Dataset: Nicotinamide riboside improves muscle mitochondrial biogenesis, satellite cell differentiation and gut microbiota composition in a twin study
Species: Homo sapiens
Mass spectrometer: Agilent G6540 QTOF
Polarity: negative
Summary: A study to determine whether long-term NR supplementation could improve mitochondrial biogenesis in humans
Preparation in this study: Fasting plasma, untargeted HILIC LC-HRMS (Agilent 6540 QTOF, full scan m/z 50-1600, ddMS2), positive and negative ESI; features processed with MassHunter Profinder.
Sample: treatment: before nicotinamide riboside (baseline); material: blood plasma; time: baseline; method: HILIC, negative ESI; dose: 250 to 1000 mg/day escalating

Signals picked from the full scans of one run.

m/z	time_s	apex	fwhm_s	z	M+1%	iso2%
430.999	435	8.7e2	32	-	-	-
418.995	436	9.8e2	27	-	-	-
566.996	436	8.4e2	18	-	-	-
352.995	436	9.0e2	11	-	-	-
466.995	436	8.9e2	34	-	-	-
452.994	436	8.5e2	9	-	-	-
695.002	436	8.2e2	24	-	-	-
619.000	437	1.1e3	33	-	-	-
556.994	437	8.5e2	21	-	-	-
494.996	437	8.7e2	9	-	-	-
546.997	437	8.4e2	23	-	-	-
464.999	438	9.2e2	28	-	-	-
458.992	438	9.1e2	13	-	-	-
647.001	438	9.0e2	21	-	-	-
416.997	439	1.1e3	50	-	-	-
520.996	439	8.9e2	18	-	-	-
438.995	439	8.5e2	17	-	-	-
404.996	439	9.0e2	15	-	-	-
542.994	439	8.9e2	8	-	-	-
488.997	439	8.6e2	11	-	-	-
372.990	439	8.3e2	6	-	-	-
390.999	440	1.0e3	15	-	-	-
432.995	440	1.0e3	51	-	-	-
259.002	440	8.4e2	5	-	-	-
334.990	440	1.0e3	6	-	-	-
629.001	440	8.9e2	18	-	-	-
504.999	442	9.7e2	20	-	-	-
506.991	443	9.1e2	24	-	-	-
633.000	443	8.9e2	31	-	-	-
474.996	443	8.9e2	17	-	-	-
318.983	443	1.0e3	6	-	-	-
322.995	443	1.0e3	13	-	-	-
468.996	443	9.5e2	7	-	-	-
186.104	443	8.9e2	11	-	-	-
341.002	443	8.7e2	3	-	-	-
422.994	443	8.4e2	17	-	-	-
785.003	443	8.2e2	16	-	-	-
739.000	443	8.2e2	22	-	-	-
368.994	444	8.6e2	6	-	-	-
488.993	444	8.3e2	8	-	-	-
386.991	445	8.9e2	17	-	-	-
336.992	445	8.4e2	17	-	-	-
389.000	446	9.1e2	10	-	-	-
695.001	446	8.3e2	13	-	-	-
725.003	446	8.2e2	17	-	-	-
376.989	447	1.1e3	42	-	-	-
524.995	447	9.0e2	8	-	-	-
314.992	447	8.2e2	9	-	-	-
607.000	448	9.5e2	18	-	-	-
372.999	448	9.0e2	11	-	-	-
428.995	448	8.5e2	20	-	-	-
526.992	448	8.4e2	7	-	-	-
368.988	448	8.3e2	7	-	-	-
356.996	449	1.2e3	48	-	-	-
374.991	449	1.2e3	28	-	-	-
444.990	449	8.3e2	18	-	-	-
354.996	450	1.0e3	6	-	-	-
506.997	450	8.5e2	6	-	-	-
300.990	451	1.0e3	6	-	-	-
134.865	451	8.8e2	12	-	-	-
180.989	451	8.4e2	7	-	-	-
352.995	451	1.1e3	3	-	-	-
376.987	451	1.0e3	9	-	-	-
322.989	451	8.4e2	5	-	-	-
350.989	453	9.4e2	6	-	-	-
272.959	453	1.0e3	2	-	-	-
338.992	454	9.1e2	15	-	-	-
160.842	455	9.5e2	10	-	-	-
416.997	456	8.7e2	18	-	-	-
436.995	456	8.8e2	9	-	-	-
368.993	456	8.7e2	24	-	-	-
408.992	457	1.2e3	6	-	-	-
314.992	457	8.9e2	5	-	-	-
228.990	458	1.2e3	3	-	-	-
434.994	458	9.8e2	43	-	-	-
119.036	458	1.0e3	7	-	-	-
500.997	458	9.0e2	12	-	-	-
370.993	458	8.4e2	21	-	-	-
450.993	458	8.4e2	10	-	-	-
553.007	458	8.3e2	7	-	-	-
696.996	459	8.9e2	6	-	-	-
448.995	459	8.8e2	7	-	-	-
350.995	459	9.8e2	4	-	-	-
348.995	459	9.3e2	8	-	-	-
368.986	460	1.0e3	7	-	-	-
695.007	460	8.3e2	5	-	-	-
422.995	461	1.1e3	9	-	-	-
550.993	461	8.7e2	8	-	-	-
441.001	461	8.3e2	9	-	-	-
604.996	462	8.6e2	26	-	-	-
486.994	462	8.6e2	12	-	-	-
498.999	462	8.3e2	16	-	-	-
390.992	463	9.9e2	5	-	-	-
300.992	463	9.9e2	14	-	-	-
268.988	463	8.7e2	6	-	-	-
226.990	464	9.2e2	10	-	-	-
402.997	464	8.2e2	15	-	-	-
470.993	465	8.5e2	14	-	-	-
430.998	465	8.4e2	9	-	-	-
490.995	465	1.1e3	27	-	-	-
344.987	465	9.7e2	5	-	-	-
379.000	465	8.5e2	10	-	-	-
472.997	466	1.1e3	18	-	-	-
358.995	467	1.1e3	31	-	-	-
564.997	467	8.9e2	16	-	-	-
354.993	467	9.4e2	12	-	-	-
731.008	467	8.7e2	8	-	-	-
504.999	468	8.3e2	11	-	-	-
532.998	469	8.5e2	7	-	-	-
306.997	469	8.2e2	7	-	-	-
308.998	469	1.1e3	35	-	-	-
520.993	469	9.0e2	20	-	-	-
298.995	469	8.8e2	17	-	-	-
304.987	469	8.3e2	4	-	-	-
516.995	470	8.7e2	34	-	-	-
426.988	470	8.3e2	9	-	-	-
356.995	470	1.0e3	75	-	-	-
622.999	470	8.8e2	16	-	-	-
226.994	472	1.3e3	7	-	-	-
376.990	472	1.0e3	27	-	-	-
374.989	472	9.0e2	10	-	-	-
390.998	472	1.1e3	21	-	-	-
244.987	472	1.0e3	6	-	-	-
218.988	472	1.0e3	24	-	-	-
452.991	472	9.6e2	9	-	-	-
350.993	472	9.3e2	23	-	-	-
384.998	472	9.3e2	6	-	-	-
598.999	472	8.6e2	14	-	-	-
663.004	472	8.2e2	15	-	-	-
474.997	473	1.1e3	4	-	-	-
690.998	473	9.8e2	18	-	-	-
485.001	473	9.4e2	6	-	-	-
336.989	473	9.0e2	17	-	-	-
458.990	473	9.4e2	20	-	-	-
302.990	473	9.3e2	4	-	-	-
341.000	473	9.0e2	21	-	-	-
384.992	474	8.7e2	6	-	-	-
657.000	475	8.3e2	16	-	-	-
552.993	475	8.7e2	10	-	-	-
628.999	476	8.4e2	16	-	-	-
440.996	478	1.1e3	24	-	-	-
522.997	478	8.7e2	37	-	-	-
625.007	478	8.2e2	14	-	-	-
448.991	478	9.1e2	6	-	-	-
711.001	478	9.1e2	11	-	-	-
436.994	478	8.9e2	29	-	-	-
442.990	478	8.6e2	20	-	-	-
338.994	479	1.0e3	17	-	-	-
470.985	479	9.5e2	5	-	-	-
334.992	479	8.8e2	4	-	-	-
314.990	480	1.3e3	16	-	-	-
358.996	480	1.0e3	20	-	-	-
374.991	480	9.7e2	16	-	-	-
408.994	480	8.5e2	9	-	-	-
384.996	480	8.3e2	4	-	-	-
420.994	481	9.7e2	14	-	-	-
619.008	481	8.9e2	7	-	-	-
581.005	481	8.5e2	4	-	-	-
466.992	481	9.2e2	10	-	-	-
500.993	481	9.1e2	28	-	-	-
627.004	482	8.9e2	18	-	-	-
372.996	483	9.0e2	9	-	-	-
394.991	483	8.8e2	21	-	-	-
672.996	483	8.5e2	14	-	-	-
400.991	483	8.3e2	8	-	-	-
352.990	483	9.6e2	13	-	-	-
396.989	483	9.5e2	8	-	-	-
318.986	484	1.2e3	20	-	-	-
552.998	484	1.0e3	5	-	-	-
486.996	484	8.6e2	29	-	-	-
414.992	484	8.4e2	13	-	-	-
228.991	484	8.6e2	9	-	-	-
386.992	484	8.2e2	17	-	-	-
468.998	485	8.6e2	16	-	-	-
538.830	487	1.3e3	5	-	-	-
300.993	487	1.2e3	12	-	-	-
376.986	487	1.0e3	12	-	-	-
408.992	491	8.4e2	27	-	-	-
567.004	492	9.5e2	18	-	-	-
368.994	492	8.2e2	12	-	-	-
682.993	493	8.4e2	10	-	-	-
358.992	494	8.7e2	5	-	-	-
418.997	494	8.4e2	13	-	-	-
484.996	495	8.3e2	15	-	-	-
572.994	497	8.4e2	8	-	-	-
470.995	498	1.1e3	13	-	-	-
362.989	498	8.6e2	5	-	-	-
294.987	500	9.5e2	16	-	-	-
434.993	500	8.6e2	23	-	-	-
300.994	501	8.4e2	10	-	-	-
514.998	502	9.2e2	22	-	-	-
338.991	502	8.4e2	7	-	-	-
502.993	502	8.3e2	6	-	-	-
396.992	503	1.1e3	5	-	-	-
226.995	503	8.9e2	21	-	-	-
635.002	503	8.4e2	13	-	-	-
348.991	503	9.3e2	6	-	-	-
432.992	503	8.9e2	9	-	-	-
506.995	503	8.5e2	6	-	-	-
390.995	504	9.2e2	18	-	-	-
376.985	504	8.6e2	6	-	-	-
535.000	504	8.2e2	4	-	-	-
416.997	505	1.0e3	16	-	-	-
162.839	505	9.8e2	22	-	-	-
536.997	507	9.3e2	9	-	-	-
324.993	507	9.2e2	17	-	-	-
308.999	508	1.0e3	21	-	-	-
268.986	508	1.1e3	25	-	-	-
614.999	508	8.4e2	25	-	-	-
350.991	509	8.5e2	31	-	-	-
228.991	511	8.9e2	26	-	-	-
683.000	513	8.5e2	25	-	-	-
623.002	514	8.7e2	9	-	-	-
422.995	514	8.6e2	17	-	-	-
368.998	514	8.2e2	5	-	-	-
438.998	514	8.9e2	23	-	-	-
314.992	515	9.7e2	13	-	-	-
307.001	515	9.0e2	17	-	-	-
240.990	516	9.1e2	9	-	-	-
376.990	517	9.7e2	17	-	-	-
244.988	517	1.0e3	16	-	-	-
587.004	517	9.6e2	10	-	-	-
440.998	519	1.0e3	12	-	-	-
408.993	519	1.1e3	35	-	-	-
426.990	519	8.2e2	22	-	-	-
402.999	520	8.6e2	6	-	-	-
384.989	521	8.5e2	6	-	-	-
350.988	522	9.3e2	6	-	-	-
468.995	522	1.0e3	30	-	-	-
486.991	522	8.5e2	3	-	-	-
318.986	523	1.1e3	31	-	-	-
407.000	523	8.5e2	4	-	-	-
1033.989	524	1.3e3	46	-	-	-
390.997	524	9.3e2	22	-	-	-
316.987	524	8.7e2	9	-	-	-
294.988	524	8.2e2	5	-	-	-
354.994	524	9.2e2	10	-	-	-
534.998	525	9.4e2	7	-	-	-
516.999	525	9.0e2	10	-	-	-
577.007	525	8.5e2	15	-	-	-
618.996	525	8.7e2	4	-	-	-
496.999	525	8.3e2	24	-	-	-
506.995	526	1.0e3	15	-	-	-
314.988	527	9.6e2	16	-	-	-
418.994	527	8.4e2	11	-	-	-
675.000	528	9.4e2	37	-	-	-
256.987	528	1.1e3	15	-	-	-
586.992	528	9.0e2	4	-	-	-
439.000	529	9.5e2	19	-	-	-
486.997	529	8.3e2	23	-	-	-
398.990	530	8.6e2	10	-	-	-
338.992	530	1.1e3	8	-	-	-
374.995	530	8.2e2	6	-	-	-
554.999	531	8.4e2	29	-	-	-
400.995	531	8.3e2	9	-	-	-
490.994	531	8.2e2	13	-	-	-
504.998	531	8.6e2	20	-	-	-
462.997	531	8.2e2	4	-	-	-
432.994	532	8.8e2	7	-	-	-
338.997	533	9.2e2	9	-	-	-
614.999	533	8.8e2	9	-	-	-
466.993	533	8.4e2	6	-	-	-
434.994	533	9.0e2	13	-	-	-
368.992	533	8.8e2	16	-	-	-
452.989	534	9.1e2	5	-	-	-
604.999	535	9.7e2	28	-	-	-
587.002	535	8.6e2	32	-	-	-
501.000	536	8.3e2	5	-	-	-
450.989	536	9.1e2	3	-	-	-
454.996	536	8.9e2	10	-	-	-
296.997	536	8.2e2	12	-	-	-
508.987	537	9.0e2	10	-	-	-
294.986	538	1.0e3	21	-	-	-
376.990	538	9.3e2	23	-	-	-
268.988	538	1.1e3	23	-	-	-
422.994	539	8.9e2	14	-	-	-
356.992	539	9.1e2	9	-	-	-
516.994	539	8.2e2	8	-	-	-
324.993	541	1.0e3	33	-	-	-
433.002	541	8.4e2	9	-	-	-
254.993	541	9.7e2	6	-	-	-
318.989	542	8.9e2	10	-	-	-
490.993	542	1.1e3	9	-	-	-
552.998	543	8.7e2	15	-	-	-
322.994	543	8.3e2	15	-	-	-
314.991	544	9.0e2	26	-	-	-
615.000	544	8.8e2	9	-	-	-
482.996	544	8.5e2	7	-	-	-
350.996	544	8.3e2	2	-	-	-
406.994	544	1.0e3	26	-	-	-
473.000	544	9.5e2	7	-	-	-
416.999	545	8.9e2	10	-	-	-
503.001	546	9.4e2	7	-	-	-
534.997	546	8.8e2	9	-	-	-
356.990	546	8.3e2	8	-	-	-
438.995	547	9.0e2	23	-	-	-
458.992	547	9.2e2	44	-	-	-
450.996	547	8.6e2	23	-	-	-
294.989	547	8.5e2	15	-	-	-
356.996	549	9.2e2	6	-	-	-
500.992	549	9.9e2	7	-	-	-
468.998	549	9.7e2	17	-	-	-
456.991	549	8.6e2	8	-	-	-
372.996	550	8.4e2	13	-	-	-
300.993	550	1.0e3	37	-	-	-
306.998	550	8.8e2	14	-	-	-
268.987	551	1.1e3	10	-	-	-
454.995	551	8.2e2	6	-	-	-
244.987	552	9.9e2	16	-	-	-
350.991	552	9.0e2	19	-	-	-
544.996	552	8.8e2	32	-	-	-
506.994	552	8.7e2	9	-	-	-
368.996	552	8.6e2	16	-	-	-
470.992	553	9.2e2	13	-	-	-
530.998	553	8.2e2	11	-	-	-
326.991	554	1.3e3	18	-	-	-
414.999	555	8.4e2	13	-	-	-
548.999	555	9.9e2	13	-	-	-
522.999	556	8.7e2	28	-	-	-
384.996	556	8.3e2	21	-	-	-
514.993	557	9.0e2	12	-	-	-
747.007	557	8.8e2	5	-	-	-
564.998	558	8.8e2	35	-	-	-
490.992	558	8.8e2	7	-	-	-
394.993	559	8.6e2	12	-	-	-
374.991	561	1.1e3	34	-	-	-
370.996	561	9.4e2	34	-	-	-
423.000	561	8.3e2	13	-	-	-
244.990	562	1.3e3	7	-	-	-
502.998	562	9.4e2	13	-	-	-
771.005	562	8.4e2	7	-	-	-
354.990	562	8.3e2	4	-	-	-
654.996	563	8.2e2	29	-	-	-
408.992	563	9.1e2	20	-	-	-
452.993	564	9.0e2	20	-	-	-
745.006	564	8.2e2	12	-	-	-
484.993	564	9.1e2	42	-	-	-
435.000	564	8.9e2	9	-	-	-
472.995	564	8.8e2	12	-	-	-
434.994	565	9.9e2	12	-	-	-
318.987	565	9.7e2	13	-	-	-
276.990	565	8.7e2	7	-	-	-
338.997	566	8.2e2	10	-	-	-
426.994	566	9.5e2	5	-	-	-
390.998	567	1.1e3	42	-	-	-
549.013	567	9.1e2	3	-	-	-
430.997	567	8.4e2	9	-	-	-
422.995	568	9.1e2	10	-	-	-
513.002	568	9.1e2	18	-	-	-
406.995	568	9.1e2	14	-	-	-
616.999	568	8.5e2	25	-	-	-
470.993	568	8.5e2	6	-	-	-
605.001	568	9.2e2	23	-	-	-
418.992	568	9.1e2	25	-	-	-
546.995	568	8.7e2	7	-	-	-
396.994	569	1.2e3	18	-	-	-
386.992	569	9.0e2	15	-	-	-
589.002	569	8.4e2	13	-	-	-
516.995	570	8.6e2	27	-	-	-
308.998	571	1.1e3	48	-	-	-
252.991	571	8.3e2	9	-	-	-
318.985	572	9.2e2	6	-	-	-
670.995	572	8.3e2	24	-	-	-
483.001	573	8.7e2	18	-	-	-
388.993	573	8.6e2	24	-	-	-
372.995	573	8.4e2	8	-	-	-
392.986	573	8.4e2	6	-	-	-
374.991	574	1.1e3	27	-	-	-
473.002	574	9.9e2	11	-	-	-
436.994	574	9.3e2	11	-	-	-
550.998	574	8.4e2	40	-	-	-
358.996	574	1.0e3	34	-	-	-
454.997	574	9.8e2	48	-	-	-
368.988	574	9.4e2	6	-	-	-
322.996	574	8.8e2	17	-	-	-
572.995	575	1.0e3	23	-	-	-
422.998	575	8.6e2	12	-	-	-
384.992	576	9.9e2	7	-	-	-
316.988	577	8.9e2	21	-	-	-
256.986	577	8.4e2	10	-	-	-
451.001	577	1.1e3	5	-	-	-
268.988	578	1.1e3	7	-	-	-
472.999	579	8.6e2	15	-	-	-
518.989	579	8.7e2	4	-	-	-
732.999	579	8.5e2	29	-	-	-
314.990	580	8.6e2	21	-	-	-
730.998	580	8.2e2	7	-	-	-
356.994	581	9.5e2	12	-	-	-
358.994	582	9.0e2	10	-	-	-
284.996	582	8.3e2	5	-	-	-
437.000	583	8.2e2	13	-	-	-
382.995	583	8.4e2	26	-	-	-
408.992	585	9.4e2	13	-	-	-
322.992	585	8.7e2	15	-	-	-
599.003	585	8.5e2	18	-	-	-
452.996	585	9.8e2	10	-	-	-
294.986	585	9.2e2	18	-	-	-
306.999	585	8.9e2	20	-	-	-
487.000	585	8.4e2	28	-	-	-
562.997	585	8.3e2	9	-	-	-
